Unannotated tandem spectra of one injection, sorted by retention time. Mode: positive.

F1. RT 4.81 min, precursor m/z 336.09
105.0338 100
149.0595 78
201.0047 20
150.0629 17
106.0371 14
271.0461 12
151.0649 8
219.0149 7
197.0118 5
182.9942 4

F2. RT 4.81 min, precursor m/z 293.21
151.1115 100
293.2104 69
163.1115 40
137.0959 40
275.2000 31
223.1324 28
149.0959 23
177.1271 19
119.0856 16
107.0858 16

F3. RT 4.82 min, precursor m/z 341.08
105.0338 100
149.0596 78
281.0304 23
237.0043 16
263.0201 14
148.9887 8
218.9940 7
210.9888 7

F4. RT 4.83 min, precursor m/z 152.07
152.0675 100
106.0370 25
108.0413 21
107.0395 9
105.0337 6

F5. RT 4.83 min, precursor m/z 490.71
149.0596 100
105.0338 83
475.1056 82
334.0955 67
371.0795 29
267.0534 10
197.0119 10
273.0776 6
345.0633 6
476.1105 6

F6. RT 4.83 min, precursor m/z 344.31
105.0338 100
308.2941 61
149.0595 58
269.0111 26
266.9940 21
278.2836 14
106.0371 12
287.0212 8
228.9800 8
150.0627 8

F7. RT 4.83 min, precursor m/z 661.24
661.2341 100
365.1299 87
347.1190 38
553.2462 22
275.1523 17
149.0595 16
257.1418 12
383.1402 9

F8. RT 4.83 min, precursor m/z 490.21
149.0596 100
105.0338 85
475.1055 78
334.0955 74
371.0796 31
267.0536 13
197.0121 9
476.1079 7
273.0772 6
345.0638 5

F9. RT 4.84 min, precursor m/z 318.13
150.0629 100
151.0650 67
149.0596 66
152.0674 43
105.0338 23
106.0371 21
107.0395 6

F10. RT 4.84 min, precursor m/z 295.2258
277.2158 100
107.0859 62
151.1115 58
109.1014 56
153.1272 55
125.0962 54
179.1428 52
133.1012 50
135.1166 46
295.2265 45

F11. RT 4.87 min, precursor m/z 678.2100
149.0596 100
150.0629 34
105.0337 14
353.1362 7

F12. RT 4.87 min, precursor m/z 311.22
293.2102 100
155.1064 88
137.0959 62
275.2002 56
151.1116 51
119.0857 46
109.1013 45
133.1010 42
123.0803 34
121.1012 29

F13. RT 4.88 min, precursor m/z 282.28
282.2786 100
252.2679 26
264.2680 20
121.1009 5
107.0858 4
109.1013 4
135.1166 3
229.9871 3
211.9759 3
105.0338 2

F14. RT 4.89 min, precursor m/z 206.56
105.0338 100
197.0119 54
179.0012 12

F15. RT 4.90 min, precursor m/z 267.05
197.0119 100
215.0223 36
179.0011 20
105.0337 16
267.0535 12
225.1846 7
214.9864 7
249.1845 6
149.0598 5
109.1014 5

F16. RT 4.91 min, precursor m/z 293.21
151.1115 100
293.2104 84
275.2000 42
163.1115 20
177.1271 16
223.1325 16
149.0959 13
133.1010 11
119.0857 11
159.1169 10

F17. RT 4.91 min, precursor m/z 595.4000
407.2012 100
337.1046 58
211.0934 55
125.0962 24
189.1118 22
195.0993 20
437.2143 19
423.1985 18
227.1276 16
193.0834 15

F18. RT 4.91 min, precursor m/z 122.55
105.0337 100
116.9659 19
100.0246 15
102.1052 10

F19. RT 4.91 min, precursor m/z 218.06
105.0338 100
197.0119 49
215.0223 16
179.0012 12

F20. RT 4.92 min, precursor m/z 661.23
661.2338 100
365.1299 78
347.1190 31
353.1363 24
553.2465 21
275.1523 16
149.0596 16
383.1402 10
257.1420 10

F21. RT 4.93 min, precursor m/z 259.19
125.0961 100
189.1119 62
171.1013 17
107.0857 17
143.1065 17
241.2713 13
153.0909 11
135.0803 10
117.0915 4

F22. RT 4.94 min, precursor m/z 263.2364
245.2260 100
263.2365 93
109.1014 54
133.1011 34
147.1167 33
161.1323 33
121.1013 32
123.1168 27
119.0856 26
149.1323 25

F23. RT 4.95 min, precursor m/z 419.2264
187.0235 100
169.0129 62
141.0181 59
159.0286 57
215.0183 16
123.0076 14

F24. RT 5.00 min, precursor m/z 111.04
102.0771 100

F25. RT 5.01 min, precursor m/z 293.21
293.2104 100
151.1115 19
149.0596 15
275.2001 12
163.1114 10
165.1271 8
149.0959 7
125.0961 7
223.1323 6
247.2051 6

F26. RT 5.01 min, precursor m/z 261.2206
261.2209 100
243.2104 64
121.1012 50
107.0857 49
135.1167 40
149.1323 32
131.0854 29
149.0233 28
163.1477 27
161.1321 23

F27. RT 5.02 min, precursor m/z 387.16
341.1299 100
172.9425 77
190.9530 53
154.9319 29
323.1191 27
359.1400 13
136.9212 11

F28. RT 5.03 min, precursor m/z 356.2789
128.1433 100
296.2578 86
356.2787 37
261.2208 30
170.1538 25
142.1588 21
279.2312 20
338.2682 19
140.1068 15
183.1376 15

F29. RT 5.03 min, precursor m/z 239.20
109.1014 100
203.1792 97
123.1168 58
221.1895 42
121.1012 41
133.1011 40
147.1167 37
193.1949 31
119.0856 29
111.1170 26

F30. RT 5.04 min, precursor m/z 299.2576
141.1271 100
109.1013 94
155.1427 90
123.1168 75
245.2258 49
133.1011 48
111.1169 40
147.1166 40
107.0857 38
121.1013 34

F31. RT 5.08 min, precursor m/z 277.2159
135.1167 100
121.1012 78
107.0858 69
277.2157 62
149.1323 43
165.0545 40
133.1011 28
109.1014 27
147.0439 24
105.0701 19

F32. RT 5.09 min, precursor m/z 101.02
101.0236 100
101.0602 53
101.0794 46
101.0715 21

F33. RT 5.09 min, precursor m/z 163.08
119.0492 100
139.9819 100
105.0337 99
116.9663 26

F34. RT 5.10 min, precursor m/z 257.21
203.1792 100
109.1014 93
123.1168 84
107.0858 78
133.1011 62
137.1323 50
147.1166 49
121.1011 48
211.2054 42
111.1169 41

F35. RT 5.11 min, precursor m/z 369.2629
179.1427 100
135.1167 37
121.1012 29
277.2157 28
107.0858 23
161.1322 20
151.1116 16
133.1012 14
149.1323 13
105.0700 10

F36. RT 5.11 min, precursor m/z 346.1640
163.0750 100
149.0595 73
119.0491 21
105.0337 8

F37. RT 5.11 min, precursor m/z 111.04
102.9565 100
106.0152 96

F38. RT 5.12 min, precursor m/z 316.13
150.0629 100
149.0596 98
105.0338 21
106.0371 14
141.1274 8
142.1305 8
121.1011 5
280.2344 5
109.1013 4

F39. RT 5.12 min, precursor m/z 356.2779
142.1588 100
296.2577 75
356.2784 31
184.1693 23
261.2205 22
278.2470 16
338.2682 16
279.2311 9
121.1012 9
128.1433 9

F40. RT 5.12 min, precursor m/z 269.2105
141.0908 100
109.1013 32
149.1322 26
107.0857 25
135.1167 24
251.2004 18
121.1012 18
159.1165 18
127.1117 17
133.1011 15

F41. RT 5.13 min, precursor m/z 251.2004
141.0908 100
109.1013 54
135.1167 39
251.2007 34
137.0958 30
151.1116 28
121.1011 24
107.0858 24
195.1147 18
123.1168 18

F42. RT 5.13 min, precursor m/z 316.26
150.0629 100
149.0596 99
105.0338 23
298.3101 23
106.0371 15
109.1015 7
280.2340 6
142.1310 6
268.2991 5
121.1015 5

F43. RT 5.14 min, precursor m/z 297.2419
121.1012 100
109.1014 86
135.1167 76
261.2207 73
279.2313 72
107.0857 54
123.1169 51
149.1323 43
137.1324 35
125.0962 34

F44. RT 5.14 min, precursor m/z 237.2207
219.2104 100
237.2207 86
135.1167 73
121.1013 55
149.1323 52
109.1014 42
123.1169 35
107.0858 32
163.1479 31
109.0651 30

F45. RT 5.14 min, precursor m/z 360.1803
149.0596 100
177.0907 74
105.0338 15
163.0752 9
279.2314 6

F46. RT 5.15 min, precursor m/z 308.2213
192.1380 100
290.2108 38
164.1068 22
262.2164 7
125.0962 7
107.0858 5

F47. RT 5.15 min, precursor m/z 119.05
119.0492 100
109.0650 40
107.0492 4
106.0415 3

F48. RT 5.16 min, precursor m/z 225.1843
197.1897 100
119.0492 42
109.1013 30
197.0117 20
149.0120 17
123.1167 14
105.0336 13
165.1631 11
131.0013 9
215.0222 9

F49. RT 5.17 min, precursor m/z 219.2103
219.2101 100
149.1323 51
135.1167 49
121.1013 43
107.0859 31
163.1479 30
109.1013 18
123.1168 15
177.1637 12
137.1321 11

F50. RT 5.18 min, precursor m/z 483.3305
429.2992 100
123.0805 66
447.3094 61
401.3044 50
419.3151 43
189.1118 31
125.0962 30
411.2882 21
383.2934 18
465.3206 17

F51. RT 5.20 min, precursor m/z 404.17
149.0596 100
105.0338 68
221.0804 16
177.0545 5

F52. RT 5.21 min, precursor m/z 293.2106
293.2105 100
275.2000 48
151.1116 32
247.2053 28
163.1115 24
137.0959 22
125.0962 21
149.0960 21
109.1014 20
107.0858 20

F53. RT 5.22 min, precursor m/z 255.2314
135.1167 100
149.1323 88
121.1013 87
219.2103 74
107.0858 66
109.1014 59
163.1479 54
139.1115 45
125.0960 39
111.0805 34

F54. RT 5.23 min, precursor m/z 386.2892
345.1795 100
289.1165 22
183.1013 14
277.2145 7
105.0334 6
163.0750 5
215.0437 4

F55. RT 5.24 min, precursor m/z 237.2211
219.2103 100
237.2210 98
135.1167 78
121.1013 72
149.1324 57
109.1013 52
123.1168 39
107.0858 33
163.1477 32
137.1323 25

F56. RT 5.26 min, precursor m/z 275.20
275.2000 100
105.0702 72
123.0805 53
149.0959 40
133.1011 38
119.0856 37
147.1167 29
109.1013 28
169.0311 27
133.0757 22

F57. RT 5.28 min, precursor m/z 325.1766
156.9895 100
138.9789 30
213.0519 21

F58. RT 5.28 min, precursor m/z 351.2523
277.2157 100
151.1116 99
107.0858 55
133.1012 49
161.1323 48
147.1166 33
109.1014 33
105.0702 32
125.0962 25
135.1168 25

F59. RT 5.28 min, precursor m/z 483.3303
429.2993 100
401.3044 58
447.3098 52
109.0650 46
419.3152 39
411.2887 21
383.2939 13
125.0961 8
321.2414 8
465.3220 8

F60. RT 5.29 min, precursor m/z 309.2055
165.0909 100
291.1950 76
245.1894 53
193.1223 51
107.0858 34
109.1014 33
171.1015 32
125.0961 29
263.2002 27
179.1063 26

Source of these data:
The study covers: Homo sapiens, Felis catus
Mass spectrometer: qExactive
Sample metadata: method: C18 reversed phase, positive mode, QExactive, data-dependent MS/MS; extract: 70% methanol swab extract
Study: Fermentation Festival Samples GNPS
